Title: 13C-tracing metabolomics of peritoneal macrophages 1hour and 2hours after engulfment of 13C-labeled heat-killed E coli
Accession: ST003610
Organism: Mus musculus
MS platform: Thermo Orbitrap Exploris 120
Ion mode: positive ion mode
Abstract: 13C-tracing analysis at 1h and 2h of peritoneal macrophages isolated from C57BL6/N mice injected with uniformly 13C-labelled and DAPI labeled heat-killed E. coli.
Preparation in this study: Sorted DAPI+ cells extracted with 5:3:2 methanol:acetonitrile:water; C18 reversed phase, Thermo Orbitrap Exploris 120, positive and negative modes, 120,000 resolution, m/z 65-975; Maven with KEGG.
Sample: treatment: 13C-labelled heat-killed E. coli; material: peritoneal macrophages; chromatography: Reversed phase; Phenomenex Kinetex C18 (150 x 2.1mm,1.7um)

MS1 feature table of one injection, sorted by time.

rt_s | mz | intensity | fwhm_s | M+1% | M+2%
138 | 625.335 | 1.5e5 | 6 | - | -
138 | 383.316 | 1.5e5 | 8 | - | -
138 | 411.311 | 1.2e5 | 15 | - | -
138 | 484.363 | 1.1e5 | 14 | - | -
138 | 542.322 | 9.6e4 | 4 | - | -
138 | 249.185 | 9.3e4 | 1 | - | -
138 | 99.014 | 6.2e4 | 2 | - | -
139 | 405.298 | 2.7e5 | 15 | 27 | -
139 | 204.138 | 1.1e5 | 2 | - | -
139 | 132.035 | 5.9e4 | 5 | - | -
139 | 79.029 | 5.5e4 | 7 | - | -
139 | 528.390 | 5.4e4 | 12 | - | -
139 | 782.618 | 7.0e4 | 3 | - | -
139 | 283.263 | 5.7e4 | 4 | - | -
139 | 110.522 | 2.0e5 | 4 | - | -
139 | 475.303 | 1.6e5 | 15 | - | -
140 | 549.416 | 2.6e5 | 3 | 54 | -
140 | 365.136 | 1.6e5 | 2 | - | -
140 | 445.293 | 1.4e5 | 14 | - | -
140 | 480.309 | 7.7e4 | 3 | - | -
140 | 384.311 | 1.6e5 | 3 | - | -
140 | 112.520 | 1.2e5 | 5 | - | -
140 | 487.303 | 8.9e4 | 15 | - | -
140 | 98.014 | 8.8e4 | 12 | - | -
140 | 389.266 | 5.0e5 | 2 | 25 | -
140 | 412.342 | 4.5e5 | 6 | - | -
140 | 367.284 | 4.2e5 | 2 | 25 | -
140 | 423.309 | 2.0e5 | 8 | - | -
140 | 358.368 | 1.9e5 | 5 | - | -
140 | 349.273 | 1.5e5 | 7 | - | -
140 | 385.332 | 7.0e4 | 5 | - | -
140 | 380.287 | 6.6e4 | 5 | - | -
140 | 110.071 | 1.1e6 | 2 | - | -
140 | 101.071 | 1.0e6 | 1 | - | -
140 | 111.092 | 1.0e6 | 1 | - | -
140 | 112.087 | 8.9e5 | 1 | - | -
140 | 421.233 | 7.1e5 | 2 | 17 | -
140 | 153.113 | 6.5e5 | 2 | - | -
140 | 140.082 | 6.4e5 | 1 | - | -
140 | 101.035 | 5.9e5 | 1 | - | -
140 | 122.071 | 5.1e5 | 1 | - | -
140 | 99.092 | 4.9e5 | 1 | - | -
140 | 138.103 | 4.2e5 | 1 | - | -
140 | 113.108 | 4.1e5 | 1 | - | -
140 | 403.282 | 4.1e5 | 11 | 28 | -
140 | 454.293 | 4.0e5 | 4 | - | -
140 | 167.129 | 3.9e5 | 3 | - | -
140 | 123.079 | 3.9e5 | 1 | - | -
140 | 140.118 | 3.7e5 | 4 | - | -
140 | 155.129 | 3.5e5 | 1 | - | -
140 | 136.087 | 3.5e5 | 1 | - | -
140 | 114.103 | 3.1e5 | 2 | - | -
140 | 473.357 | 2.5e5 | 4 | 48 | -
140 | 152.118 | 2.4e5 | 4 | - | -
140 | 74.060 | 2.4e5 | 5 | - | -
140 | 101.108 | 2.3e5 | 1 | - | -
140 | 161.082 | 2.3e5 | 1 | - | -
140 | 115.050 | 2.1e5 | 5 | - | -
140 | 95.061 | 2.1e5 | 1 | - | -
140 | 162.104 | 2.0e5 | 2 | - | -
140 | 418.748 | 2.0e5 | 10 | 46 | -
140 | 125.107 | 2.0e5 | 2 | - | -
140 | 109.076 | 2.0e5 | 4 | - | -
140 | 98.071 | 1.8e5 | 2 | - | -
140 | 131.082 | 1.8e5 | 2 | - | -
140 | 115.087 | 1.7e5 | 1 | - | -
140 | 142.098 | 1.6e5 | 1 | - | -
140 | 289.237 | 1.6e5 | 1 | - | -
140 | 72.081 | 1.4e5 | 2 | - | -
140 | 311.219 | 1.3e5 | 1 | - | -
140 | 471.350 | 1.3e5 | 4 | - | -
140 | 76.039 | 1.2e5 | 12 | - | -
140 | 125.071 | 1.2e5 | 4 | - | -
140 | 167.093 | 1.1e5 | 4 | - | -
140 | 154.097 | 1.1e5 | 2 | - | -
140 | 120.056 | 1.0e5 | 4 | - | -
140 | 127.087 | 9.5e4 | 3 | - | -
140 | 551.894 | 9.1e4 | 4 | - | -
140 | 193.145 | 8.1e4 | 2 | - | -
140 | 137.082 | 8.1e4 | 4 | - | -
140 | 514.374 | 5.9e4 | 3 | - | -
140 | 801.634 | 5.7e4 | 3 | - | -
141 | 381.300 | 2.8e5 | 6 | 26 | -
141 | 70.065 | 1.8e5 | 1 | - | -
141 | 88.076 | 1.5e5 | 19 | - | -
141 | 444.309 | 1.3e5 | 1 | - | -
141 | 795.067 | 8.5e4 | 10 | - | -
141 | 421.293 | 3.1e5 | 10 | 32 | -
141 | 470.347 | 2.2e5 | 8 | - | -
141 | 221.154 | 2.1e5 | 1 | - | -
141 | 497.346 | 9.4e4 | 4 | - | -
141 | 451.341 | 7.9e4 | 31 | - | -
141 | 616.463 | 7.7e4 | 1 | - | -
141 | 342.337 | 7.2e4 | 5 | - | -
141 | 496.363 | 5.8e4 | 6 | - | -
141 | 114.092 | 5.5e4 | 4 | - | -
141 | 475.363 | 5.6e5 | 4 | - | -
141 | 472.353 | 2.5e5 | 4 | - | -
141 | 454.389 | 1.7e5 | 4 | 33 | -
141 | 339.289 | 1.7e5 | 2 | - | -
141 | 416.337 | 1.4e5 | 3 | - | -
141 | 529.881 | 1.1e5 | 3 | - | -
141 | 466.352 | 8.1e4 | 11 | - | -
141 | 321.279 | 7.0e4 | 8 | - | -
141 | 444.368 | 5.7e4 | 4 | - | -
141 | 527.403 | 2.6e5 | 3 | 46 | -
141 | 489.319 | 1.4e5 | 19 | - | -
141 | 413.345 | 1.4e5 | 5 | - | -
141 | 572.437 | 1.2e5 | 2 | - | -
141 | 425.326 | 8.5e4 | 12 | - | -
142 | 447.308 | 1.9e5 | 12 | 29 | -
142 | 528.411 | 1.8e5 | 2 | - | -
142 | 798.622 | 6.7e4 | 19 | - | -
142 | 484.385 | 3.3e5 | 2 | 20 | -
142 | 415.282 | 2.1e5 | 12 | - | -
142 | 399.311 | 6.7e4 | 9 | - | -
143 | 279.159 | 4.5e5 | 2 | 16 | -
143 | 440.358 | 4.1e5 | 2 | 18 | 41
143 | 414.358 | 2.9e5 | 3 | 32 | -
143 | 445.314 | 1.3e5 | 2 | - | -
143 | 498.379 | 8.5e4 | 13 | - | -
143 | 530.382 | 7.8e4 | 2 | - | -
143 | 547.361 | 7.7e4 | 18 | - | -
143 | 436.342 | 5.5e4 | 2 | - | -
143 | 396.332 | 4.6e5 | 1 | - | -
143 | 391.282 | 3.5e5 | 3 | 22 | -
143 | 792.591 | 3.3e5 | 20 | 54 | -
143 | 401.287 | 3.0e5 | 2 | - | -
143 | 149.023 | 1.5e5 | 2 | - | -
143 | 112.520 | 1.0e5 | 3 | - | -
143 | 452.337 | 9.2e4 | 14 | - | -
143 | 96.068 | 7.9e4 | 6 | - | -
143 | 430.389 | 1.0e6 | 4 | 26 | -
143 | 86.953 | 5.6e5 | 29 | - | -
143 | 352.306 | 4.2e5 | 2 | - | -
143 | 417.298 | 4.1e5 | 10 | 30 | -
143 | 357.261 | 3.8e5 | 2 | 19 | -
143 | 87.064 | 2.7e5 | 26 | - | -
143 | 369.300 | 2.7e5 | 3 | - | -
143 | 819.572 | 1.0e5 | 22 | - | -
143 | 481.389 | 6.9e4 | 3 | - | -
143 | 87.176 | 5.7e4 | 18 | - | -
143 | 549.377 | 5.5e4 | 10 | - | -
143 | 313.235 | 5.1e5 | 2 | 20 | -
143 | 308.280 | 3.9e5 | 2 | - | -
143 | 805.053 | 3.5e5 | 18 | - | -
143 | 291.253 | 2.9e5 | 2 | - | -
143 | 335.279 | 2.0e5 | 2 | - | -
143 | 486.379 | 9.3e4 | 14 | - | -
143 | 396.319 | 7.9e4 | 11 | - | -
143 | 323.294 | 7.6e4 | 6 | - | -
143 | 370.332 | 7.4e4 | 2 | - | -
143 | 436.312 | 6.5e4 | 6 | - | -
143 | 745.558 | 5.6e4 | 2 | - | -
144 | 468.368 | 1.2e5 | 19 | - | -
144 | 514.410 | 6.6e4 | 16 | - | -
144 | 413.326 | 6.2e4 | 9 | - | -
144 | 491.335 | 1.6e5 | 14 | - | -
144 | 480.309 | 1.3e5 | 3 | - | -
144 | 519.366 | 1.1e5 | 25 | - | -
144 | 533.345 | 9.7e4 | 14 | - | -
144 | 325.310 | 8.9e4 | 2 | - | -
144 | 507.867 | 8.3e4 | 4 | - | -
144 | 801.634 | 6.4e4 | 21 | - | -
144 | 542.405 | 6.2e4 | 5 | - | -
144 | 365.303 | 3.6e5 | 2 | 26 | -
144 | 505.390 | 2.0e5 | 3 | 44 | -
144 | 456.368 | 1.8e5 | 12 | - | -
144 | 521.382 | 1.2e5 | 4 | - | -
144 | 331.300 | 1.0e5 | 5 | - | -
144 | 453.358 | 7.8e4 | 18 | - | -
144 | 406.338 | 6.2e4 | 1 | - | -
144 | 416.285 | 5.5e4 | 4 | - | -
144 | 435.308 | 2.5e5 | 16 | - | -
144 | 395.316 | 2.4e5 | 13 | - | -
144 | 793.562 | 2.2e5 | 21 | 120 | -
144 | 454.353 | 1.4e5 | 20 | - | -
144 | 437.325 | 1.3e5 | 16 | - | -
144 | 819.068 | 1.3e5 | 19 | - | -
144 | 512.395 | 9.6e4 | 23 | - | -
144 | 471.308 | 8.6e4 | 14 | - | -
144 | 353.341 | 6.2e4 | 3 | - | -
144 | 510.379 | 6.0e4 | 3 | - | -
144 | 531.330 | 5.7e4 | 2 | - | -
145 | 872.539 | 2.6e5 | 21 | 50 | -
145 | 834.603 | 2.0e5 | 18 | 65 | -
145 | 363.289 | 1.9e5 | 7 | - | -
145 | 438.358 | 1.9e5 | 5 | - | -
145 | 359.256 | 1.7e5 | 3 | - | -
145 | 351.289 | 1.7e5 | 9 | - | -
145 | 110.522 | 1.6e5 | 5 | - | -
145 | 382.332 | 1.2e5 | 5 | - | -
145 | 473.324 | 1.2e5 | 29 | - | -
145 | 505.350 | 9.0e4 | 20 | - | -
145 | 385.271 | 7.6e4 | 2 | - | -
145 | 476.343 | 7.0e4 | 6 | - | -
145 | 406.301 | 6.9e4 | 6 | - | -
145 | 337.274 | 2.6e5 | 2 | - | -
145 | 89.395 | 1.8e5 | 25 | - | -
145 | 360.362 | 9.7e4 | 5 | - | -
145 | 309.279 | 8.9e4 | 2 | - | -
145 | 386.363 | 8.7e4 | 3 | - | -
145 | 782.617 | 7.6e4 | 12 | - | -
145 | 430.353 | 5.8e4 | 4 | - | -
145 | 857.587 | 5.7e4 | 5 | - | -
145 | 391.318 | 3.4e5 | 3 | - | -
145 | 283.263 | 9.1e4 | 5 | - | -
145 | 766.536 | 6.3e4 | 4 | - | -
145 | 414.394 | 6.2e4 | 2 | - | -
145 | 444.317 | 6.0e4 | 2 | - | -
146 | 101.035 | 4.1e5 | 5 | - | -
146 | 123.079 | 2.9e5 | 3 | - | -
146 | 125.071 | 9.9e4 | 6 | - | -
146 | 85.040 | 6.9e4 | 6 | - | -
146 | 815.576 | 5.7e4 | 6 | - | -
146 | 97.076 | 9.2e5 | 4 | - | -
146 | 369.336 | 1.2e5 | 4 | - | -
146 | 333.315 | 1.2e5 | 4 | - | -
146 | 76.039 | 1.0e5 | 5 | - | -
146 | 96.056 | 7.4e4 | 5 | - | -
146 | 127.087 | 7.2e4 | 3 | - | -
146 | 501.319 | 6.3e4 | 9 | - | -
146 | 441.377 | 9.1e4 | 19 | - | -
146 | 427.282 | 8.1e4 | 4 | - | -
146 | 482.384 | 7.9e4 | 22 | - | -
146 | 392.322 | 7.8e4 | 2 | - | -
146 | 485.854 | 7.1e4 | 2 | - | -
146 | 393.335 | 6.5e4 | 3 | - | -
146 | 811.072 | 6.4e4 | 5 | - | -
146 | 515.335 | 6.3e4 | 15 | - | -
146 | 181.145 | 1.8e5 | 3 | - | -
146 | 814.573 | 1.2e5 | 21 | - | -
146 | 678.479 | 1.0e5 | 2 | - | -
146 | 190.109 | 9.4e4 | 9 | - | -
146 | 202.109 | 8.4e4 | 10 | - | -
146 | 139.098 | 8.2e4 | 6 | - | -
146 | 154.097 | 8.2e4 | 8 | - | -
146 | 84.064 | 8.1e4 | 6 | - | -
146 | 341.305 | 6.6e4 | 1 | - | -
146 | 772.526 | 6.3e4 | 11 | - | -
146 | 381.337 | 5.4e4 | 4 | - | -
147 | 634.453 | 1.5e5 | 2 | - | -
147 | 142.134 | 8.5e4 | 6 | - | -
147 | 166.097 | 7.7e4 | 6 | - | -
147 | 204.124 | 7.5e4 | 15 | - | -
147 | 195.160 | 7.2e4 | 4 | - | -
147 | 160.074 | 7.0e4 | 7 | - | -
147 | 183.160 | 6.4e4 | 4 | - | -
147 | 152.082 | 6.1e4 | 5 | - | -
147 | 191.129 | 5.7e4 | 5 | - | -
147 | 189.113 | 5.6e4 | 2 | - | -
147 | 165.077 | 5.6e4 | 4 | - | -
147 | 389.303 | 4.0e5 | 3 | 25 | -
147 | 412.379 | 7.6e4 | 4 | - | -
147 | 269.248 | 7.3e4 | 1 | - | -
147 | 128.118 | 1.1e6 | 4 | - | -
147 | 438.298 | 1.0e6 | 4 | 24 | -
147 | 110.071 | 8.9e5 | 5 | - | -
147 | 101.071 | 7.9e5 | 3 | - | -
147 | 111.092 | 7.4e5 | 4 | - | -
147 | 112.087 | 6.4e5 | 3 | - | -
147 | 384.347 | 4.1e5 | 3 | 27 | -
147 | 138.103 | 3.1e5 | 4 | - | -
147 | 460.280 | 2.1e5 | 4 | - | -
147 | 196.156 | 1.5e5 | 3 | - | -
147 | 166.134 | 1.1e5 | 4 | - | -
147 | 103.087 | 1.1e5 | 4 | - | -
147 | 167.093 | 1.1e5 | 5 | - | -
147 | 139.123 | 6.6e4 | 5 | - | -
147 | 170.092 | 6.3e4 | 3 | - | -
147 | 130.134 | 5.9e4 | 4 | - | -
147 | 339.289 | 4.5e5 | 2 | 18 | -
147 | 154.134 | 1.7e5 | 6 | - | -
147 | 356.316 | 1.5e5 | 2 | - | -
147 | 590.427 | 1.4e5 | 2 | 28 | -
147 | 470.384 | 1.1e5 | 24 | - | -
147 | 373.271 | 1.1e5 | 7 | - | -
147 | 193.145 | 6.5e4 | 2 | - | -
148 | 361.271 | 4.0e5 | 2 | 25 | -
148 | 107.061 | 1.3e5 | 3 | - | -
148 | 114.075 | 8.2e4 | 3 | - | -
148 | 188.093 | 7.7e4 | 3 | - | -
148 | 220.156 | 7.1e4 | 5 | - | -
148 | 176.093 | 6.8e4 | 9 | - | -
148 | 546.400 | 1.8e5 | 2 | 26 | -
148 | 429.298 | 2.2e5 | 3 | - | -
148 | 452.373 | 1.8e5 | 4 | - | -
148 | 502.374 | 1.5e5 | 2 | - | -
148 | 507.329 | 1.2e5 | 3 | - | -
148 | 857.587 | 5.5e4 | 4 | 73 | -
148 | 407.315 | 2.1e5 | 5 | - | -
148 | 458.348 | 1.6e5 | 2 | - | -
148 | 503.335 | 8.2e4 | 21 | - | -
149 | 496.340 | 3.8e5 | 5 | 31 | -
149 | 507.272 | 9.3e4 | 1 | - | -
149 | 502.316 | 8.7e4 | 1 | - | -
149 | 190.135 | 3.5e5 | 1 | - | -
149 | 284.331 | 1.9e5 | 10 | - | -
149 | 424.342 | 1.2e5 | 3 | - | -
149 | 518.322 | 1.1e5 | 6 | - | -
149 | 808.077 | 1.1e5 | 17 | - | -
149 | 453.377 | 6.3e4 | 3 | - | -
149 | 795.067 | 6.1e4 | 3 | - | -
149 | 572.372 | 5.4e4 | 3 | - | -
149 | 408.319 | 5.9e4 | 3 | - | -
150 | 148.087 | 6.1e4 | 7 | - | -
150 | 98.014 | 6.1e4 | 10 | - | -
150 | 449.325 | 1.2e5 | 20 | - | -
150 | 366.321 | 5.6e4 | 1 | - | -
150 | 101.035 | 4.2e5 | 2 | - | -
150 | 464.314 | 4.1e5 | 4 | 28 | -
150 | 818.567 | 2.0e5 | 23 | - | -
150 | 327.251 | 1.5e5 | 2 | - | -
150 | 442.389 | 1.4e5 | 12 | 33 | -
150 | 322.295 | 9.7e4 | 2 | - | -
150 | 517.350 | 9.1e4 | 24 | - | -
150 | 457.293 | 6.3e4 | 2 | - | -
150 | 507.367 | 6.2e4 | 9 | - | -
150 | 419.313 | 7.1e5 | 4 | 29 | -
150 | 397.331 | 4.6e5 | 5 | 18 | -
150 | 414.358 | 3.2e5 | 3 | 26 | -
150 | 107.061 | 1.3e5 | 3 | - | -
150 | 463.131 | 1.1e5 | 2 | - | -
150 | 820.526 | 1.1e5 | 25 | 48 | -
150 | 305.269 | 8.8e4 | 2 | - | -
150 | 485.113 | 7.7e4 | 1 | - | -
150 | 624.443 | 7.1e4 | 4 | 71 | -
150 | 480.157 | 6.8e4 | 1 | - | -
150 | 369.300 | 6.1e4 | 2 | - | -
150 | 445.120 | 5.5e4 | 1 | - | -
151 | 646.455 | 6.3e4 | 2 | - | -
151 | 379.284 | 6.2e4 | 3 | - | -
151 | 114.017 | 6.2e4 | 9 | - | -
151 | 755.067 | 5.6e4 | 7 | - | -
151 | 486.296 | 7.8e4 | 4 | - | -
151 | 485.356 | 5.8e4 | 1 | - | -
151 | 461.324 | 2.2e5 | 24 | - | -
151 | 459.308 | 1.7e5 | 21 | 41 | -
151 | 770.596 | 1.3e5 | 36 | - | -
151 | 110.522 | 1.2e5 | 3 | - | -
151 | 739.547 | 1.1e5 | 18 | - | -
151 | 399.348 | 9.5e4 | 8 | - | -
151 | 602.429 | 9.2e4 | 4 | 81 | -
151 | 216.923 | 8.9e4 | 22 | - | -
151 | 531.366 | 8.5e4 | 26 | - | -
151 | 283.224 | 8.4e4 | 1 | - | -
151 | 862.511 | 6.8e4 | 15 | - | -
151 | 454.389 | 2.5e5 | 11 | - | -
151 | 766.058 | 1.6e5 | 17 | - | -
151 | 807.070 | 1.2e5 | 14 | - | -
151 | 580.416 | 9.3e4 | 5 | 77 | -
151 | 140.068 | 6.4e4 | 8 | - | -
151 | 190.159 | 6.3e4 | 8 | - | -
152 | 323.294 | 7.1e4 | 3 | - | -
152 | 283.263 | 5.9e4 | 4 | - | -
152 | 448.348 | 5.6e4 | 4 | - | -
152 | 128.118 | 8.6e5 | 2 | - | -
152 | 126.103 | 8.5e5 | 1 | - | -
152 | 97.076 | 7.6e5 | 1 | - | -
152 | 101.071 | 5.3e5 | 1 | - | -
152 | 163.098 | 4.0e5 | 2 | - | -
152 | 101.035 | 3.3e5 | 2 | - | -
152 | 99.092 | 3.2e5 | 2 | - | -
152 | 151.098 | 2.8e5 | 2 | - | -
152 | 138.103 | 2.7e5 | 2 | - | -
152 | 72.081 | 1.3e5 | 2 | - | -
152 | 137.082 | 1.1e5 | 8 | - | -
152 | 196.156 | 9.2e4 | 2 | - | -
152 | 400.379 | 6.9e4 | 5 | - | -
152 | 154.097 | 6.6e4 | 1 | - | -
152 | 560.881 | 5.5e4 | 3 | - | -
152 | 378.321 | 1.7e5 | 2 | - | -
152 | 779.572 | 6.8e4 | 9 | - | -
153 | 112.520 | 1.3e5 | 9 | - | -
153 | 558.403 | 1.2e5 | 6 | 49 | -
153 | 898.555 | 7.2e4 | 8 | - | -
153 | 409.331 | 1.8e5 | 4 | - | -
153 | 423.347 | 1.7e5 | 11 | 27 | -
153 | 703.536 | 7.0e4 | 32 | - | -
153 | 832.584 | 4.3e5 | 38 | - | -
153 | 445.329 | 3.8e5 | 17 | 31 | -
153 | 440.373 | 2.9e5 | 17 | - | -
153 | 89.843 | 1.3e5 | 29 | - | -
153 | 806.057 | 8.5e4 | 18 | - | -
153 | 398.363 | 8.2e4 | 8 | - | -
153 | 538.868 | 8.0e4 | 2 | 54 | -
153 | 419.250 | 7.8e4 | 8 | - | -
153 | 385.332 | 7.5e4 | 5 | - | -
153 | 410.363 | 6.4e4 | 9 | - | -
153 | 444.405 | 6.0e4 | 5 | - | -
153 | 806.558 | 4.1e5 | 26 | - | -
153 | 431.313 | 2.8e5 | 5 | 35 | -
153 | 738.544 | 2.1e5 | 18 | - | -
153 | 475.340 | 2.0e5 | 25 | 29 | -
153 | 522.356 | 1.7e5 | 5 | 47 | -
153 | 514.377 | 1.6e5 | 4 | 59 | -
153 | 817.560 | 1.6e5 | 12 | - | -
153 | 375.287 | 1.5e5 | 4 | - | -
153 | 349.310 | 1.4e5 | 4 | - | -
153 | 754.566 | 1.2e5 | 18 | - | -
